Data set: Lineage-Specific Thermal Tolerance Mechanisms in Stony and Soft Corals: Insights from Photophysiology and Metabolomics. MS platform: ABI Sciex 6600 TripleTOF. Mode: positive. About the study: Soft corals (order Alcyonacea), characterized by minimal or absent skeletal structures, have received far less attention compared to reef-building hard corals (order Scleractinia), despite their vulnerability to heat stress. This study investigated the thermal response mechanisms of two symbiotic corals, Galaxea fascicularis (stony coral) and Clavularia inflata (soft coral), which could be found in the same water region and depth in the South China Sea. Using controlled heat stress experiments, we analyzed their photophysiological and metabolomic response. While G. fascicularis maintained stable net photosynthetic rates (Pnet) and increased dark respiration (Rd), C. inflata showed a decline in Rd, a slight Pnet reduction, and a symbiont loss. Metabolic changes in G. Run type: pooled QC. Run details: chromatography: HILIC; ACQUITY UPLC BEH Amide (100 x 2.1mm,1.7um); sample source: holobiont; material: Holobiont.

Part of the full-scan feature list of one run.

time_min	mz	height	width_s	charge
6.25	140.002	2.1e6	3	-
6.27	347.145	1.5e7	3	1
6.27	274.126	3.2e6	3	-
6.27	215.052	2.4e6	3	-
6.29	180.073	5.1e6	3	-
6.29	89.023	1.5e6	3	-
6.30	232.168	7.6e6	5	-
6.30	99.044	7.1e6	3	-
6.30	114.091	5.2e6	54	-
6.30	145.134	1.2e6	4	-
6.30	71.013	1.1e6	3	-
6.30	245.150	1.0e6	10	-
6.31	122.071	4.5e6	7	-
6.31	562.201	1.0e6	7	-
6.32	238.128	1.1e7	5	1
6.32	220.118	6.8e6	5	-
6.32	174.124	4.1e6	32	-
6.32	96.056	3.8e6	7	-
6.32	80.050	1.8e6	9	-
6.33	104.107	1.4e7	12	1
6.33	83.060	7.4e6	7	-
6.33	188.128	6.4e6	10	-
6.33	540.219	3.1e6	8	1
6.33	415.171	2.7e6	8	1
6.33	236.149	2.2e6	12	-
6.33	384.176	1.6e6	9	-
6.33	687.249	1.3e6	8	-
6.34	101.060	5.1e6	5	-
6.34	239.026	2.9e6	11	-
6.34	217.154	1.5e6	3	-
6.34	200.128	1.1e6	3	-
6.35	383.145	2.1e6	7	-
6.35	397.160	1.7e6	6	-
6.35	429.187	1.6e6	6	-
6.35	437.153	1.4e6	9	-
6.35	192.108	1.2e6	24	-
6.35	433.181	1.2e6	7	-
6.37	162.112	1.3e7	26	1
6.37	131.034	8.2e6	3	-
6.37	83.060	8.2e6	5	-
6.37	163.079	5.6e6	24	-
6.37	204.134	5.5e6	29	1
6.37	130.050	4.4e6	7	-
6.37	112.062	4.2e6	8	-
6.37	280.092	3.9e6	5	-
6.37	171.076	3.7e6	44	1
6.37	286.151	2.2e6	3	-
6.37	192.141	1.1e6	12	-
6.37	425.935	1.0e6	4	-
6.38	148.060	8.8e6	5	1
6.38	303.119	5.2e6	3	-
6.38	261.108	5.0e6	4	1
6.38	84.044	3.9e6	5	-
6.38	214.006	3.0e6	5	-
6.38	296.009	1.8e6	4	-
6.38	243.098	1.7e6	4	-
6.38	253.999	1.1e6	5	-
6.38	235.093	1.1e6	7	-
6.38	319.970	9.9e5	5	-
6.39	126.077	8.4e6	13	-
6.39	175.071	4.4e6	5	-
6.39	174.113	3.8e6	44	-
6.39	158.118	2.9e6	44	-
6.39	303.155	1.3e6	18	-
6.39	102.055	1.2e6	6	-
6.39	147.076	1.0e6	20	-
6.39	359.963	1.0e6	5	-
6.40	347.145	1.2e7	3	1
6.40	190.108	3.0e6	9	-
6.40	193.120	1.9e6	36	-
6.40	72.081	1.4e6	32	-
6.40	214.143	1.0e6	10	-
6.41	262.128	7.4e6	3	-
6.41	282.118	3.1e6	3	-
6.41	248.095	1.9e6	5	-
6.41	329.057	1.5e6	22	-
6.41	177.088	1.3e6	122	-
6.42	270.156	2.9e6	5	-
6.42	365.105	2.2e6	3	-
6.42	187.072	2.1e6	5	-
6.42	223.108	1.1e6	3	-
6.42	242.114	1.0e6	5	-
6.43	276.144	1.1e7	3	1
6.43	184.058	5.1e6	12	-
6.44	665.267	2.6e6	12	-
6.44	190.144	1.9e6	30	-
6.44	554.235	1.2e6	26	-
6.44	423.138	1.2e6	11	-
6.45	118.086	1.3e7	9	1
6.45	144.102	5.5e6	34	-
6.45	110.071	5.1e6	15	-
6.45	148.097	2.6e6	52	-
6.45	205.120	1.5e6	3	-
6.45	177.066	1.3e6	73	-
6.45	341.168	1.0e6	4	-
6.46	289.139	1.1e6	14	-
6.48	203.052	1.2e6	6	-
6.49	132.077	1.8e6	26	-
6.49	516.975	1.2e6	25	-
6.51	201.087	6.7e6	5	1
